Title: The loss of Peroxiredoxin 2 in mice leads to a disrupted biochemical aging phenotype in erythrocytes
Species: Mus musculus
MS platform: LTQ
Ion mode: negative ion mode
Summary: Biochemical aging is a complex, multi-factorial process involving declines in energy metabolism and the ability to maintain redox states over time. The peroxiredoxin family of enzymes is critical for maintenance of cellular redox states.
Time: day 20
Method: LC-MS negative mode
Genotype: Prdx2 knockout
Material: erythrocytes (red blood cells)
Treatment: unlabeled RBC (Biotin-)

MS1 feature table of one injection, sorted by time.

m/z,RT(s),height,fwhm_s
278.5,185,1.5e3,3
321.7,185,1.4e3,4
385.2,186,4.2e3,2
312.4,186,2.5e3,5
329.6,186,2.1e3,4
237.1,186,1.6e3,3
174.1,186,1.4e3,4
395.9,186,1.3e3,4
439.1,186,1.6e3,2
233.3,187,1.5e3,3
329.0,187,4.5e3,8
216.5,187,2.6e3,4
274.2,187,1.8e3,7
494.0,187,1.6e3,5
429.2,187,1.5e3,2
303.5,188,1.2e4,4
484.1,188,8.2e3,3
302.1,188,2.7e3,3
773.7,188,2.1e3,3
259.0,188,1.6e3,5
287.6,188,1.4e4,2
289.8,188,9.9e3,3
509.0,188,7.8e3,3
304.9,188,5.6e3,2
511.0,188,5.2e3,3
507.0,188,3.6e3,3
327.1,188,3.6e3,4
306.8,188,1.8e3,3
327.9,189,5.4e3,4
325.8,189,5.3e3,4
278.1,189,2.7e3,3
308.3,189,1.8e3,5
647.4,189,4.3e3,2
385.1,189,4.1e3,2
341.8,189,1.6e3,5
337.8,189,1.5e3,3
409.7,190,2.0e3,2
411.7,190,1.8e3,5
338.3,190,1.5e3,4
228.4,190,4.1e3,5
268.3,190,1.8e3,5
333.8,190,2.1e3,6
247.0,190,1.6e3,13
315.4,190,1.6e3,3
433.0,190,1.3e3,5
298.4,191,1.8e3,5
293.2,191,1.7e3,26
280.5,191,1.5e3,6
484.1,191,2.8e3,4
439.1,191,1.8e3,2
329.9,191,1.5e3,4
372.8,192,2.3e3,8
224.2,192,1.4e3,7
373.4,192,1.4e3,5
316.7,193,4.1e3,9
570.4,193,1.8e3,2
400.5,193,1.8e3,5
385.1,194,3.1e3,3
192.2,194,2.0e3,3
265.3,194,1.6e3,14
234.1,194,1.4e3,10
691.4,194,3.4e3,2
504.2,195,1.7e3,4
329.3,195,2.4e3,6
331.6,195,1.6e3,5
373.8,195,1.4e3,3
197.1,195,9.5e3,2
517.8,195,1.8e3,2
260.2,195,1.3e3,5
202.3,196,3.5e3,4
356.8,196,2.2e3,6
550.3,196,1.6e3,6
327.0,196,1.4e3,7
194.3,197,2.6e3,3
248.2,197,1.4e3,6
240.0,197,6.7e3,2
373.1,197,4.9e3,2
492.1,197,1.6e3,5
306.2,197,1.5e3,3
526.2,198,2.1e3,5
217.0,198,3.1e3,4
456.3,198,1.9e3,5
356.3,198,1.8e3,2
236.4,198,1.4e3,2
416.9,199,1.6e3,17
245.0,199,5.9e3,5
360.9,199,3.2e3,3
250.2,199,2.1e3,3
735.5,199,1.8e3,4
302.1,199,1.5e3,3
716.7,199,1.3e3,2
174.2,200,2.0e3,12
178.1,200,2.5e3,13
303.3,200,1.5e3,8
330.7,200,4.9e3,3
267.0,200,2.6e3,9
156.3,200,2.4e3,6
443.6,200,1.7e3,4
476.9,200,1.4e3,4
519.3,200,1.4e3,4
208.1,201,9.2e3,2
272.4,201,2.1e3,5
301.4,201,1.9e3,4
418.8,201,1.6e3,5
315.5,201,1.5e3,5
311.3,201,2.3e3,32
314.9,201,1.6e3,5
252.1,202,1.5e4,3
363.2,202,1.7e3,7
399.2,202,1.4e3,3
302.4,202,1.4e3,2
142.2,202,4.2e3,3
330.9,202,3.8e3,4
412.7,202,1.8e3,3
501.7,202,1.7e3,4
326.3,202,1.6e3,7
605.7,202,1.3e3,4
518.4,203,3.0e3,4
342.6,203,1.4e3,10
350.6,203,2.6e3,14
451.3,203,1.6e3,2
296.3,203,1.6e3,4
520.1,203,1.4e3,5
327.2,204,1.6e3,2
313.1,204,9.0e3,1
208.1,204,6.7e3,2
460.4,204,2.2e3,3
249.2,204,1.5e3,5
440.3,205,1.9e3,3
286.5,205,1.8e3,5
454.2,205,1.9e3,3
366.4,205,1.4e3,20
288.9,205,1.3e3,9
240.2,206,3.1e3,5
400.9,206,1.8e3,7
464.0,206,1.7e3,4
468.6,206,1.7e3,5
526.2,206,1.5e3,5
506.7,206,1.4e3,2
210.2,207,2.3e3,11
237.1,207,2.1e3,4
339.1,207,2.0e3,5
539.8,207,1.4e3,4
768.8,207,1.4e3,3
440.6,207,2.1e3,4
287.3,207,1.4e3,12
456.2,208,3.1e3,4
154.2,208,3.7e3,5
363.2,208,1.6e3,5
136.2,209,8.3e3,10
385.3,209,1.4e3,7
258.5,209,1.5e3,10
170.2,210,2.7e3,13
339.4,210,2.0e3,3
265.1,210,1.4e3,8
315.2,210,2.2e3,3
294.1,210,2.0e3,5
431.4,210,1.6e3,4
884.2,210,1.5e3,3
602.5,210,1.4e3,3
744.8,210,1.4e3,4
440.1,210,1.3e3,4
329.6,211,1.9e3,5
417.8,211,1.5e3,2
446.6,211,1.5e3,2
144.3,211,1.0e4,6
313.3,211,3.6e3,4
398.7,211,1.7e3,4
456.0,211,1.6e3,5
348.8,211,1.4e3,7
313.0,212,4.1e3,4
442.0,212,1.9e3,5
272.7,212,1.7e3,3
260.4,212,1.5e3,5
338.5,212,1.5e3,9
867.6,212,1.4e3,1
564.8,212,1.3e3,3
429.8,212,1.3e3,2
441.1,212,3.5e3,2
384.5,212,1.4e3,3
953.4,213,4.3e3,2
300.4,213,2.0e3,3
331.2,213,1.6e3,3
250.2,213,1.5e3,6
202.3,213,4.7e3,4
476.2,213,3.2e3,2
418.1,213,2.4e3,4
327.2,213,1.8e3,5
517.8,213,1.7e3,4
486.6,213,1.6e3,2
266.1,214,1.6e3,4
503.7,214,1.5e3,5
375.2,214,1.9e3,2
435.5,214,1.4e3,5
392.4,215,1.6e3,3
687.2,215,1.5e3,3
328.2,215,2.3e3,4
366.6,215,2.0e3,3
492.1,215,1.6e3,3
372.9,216,3.0e3,7
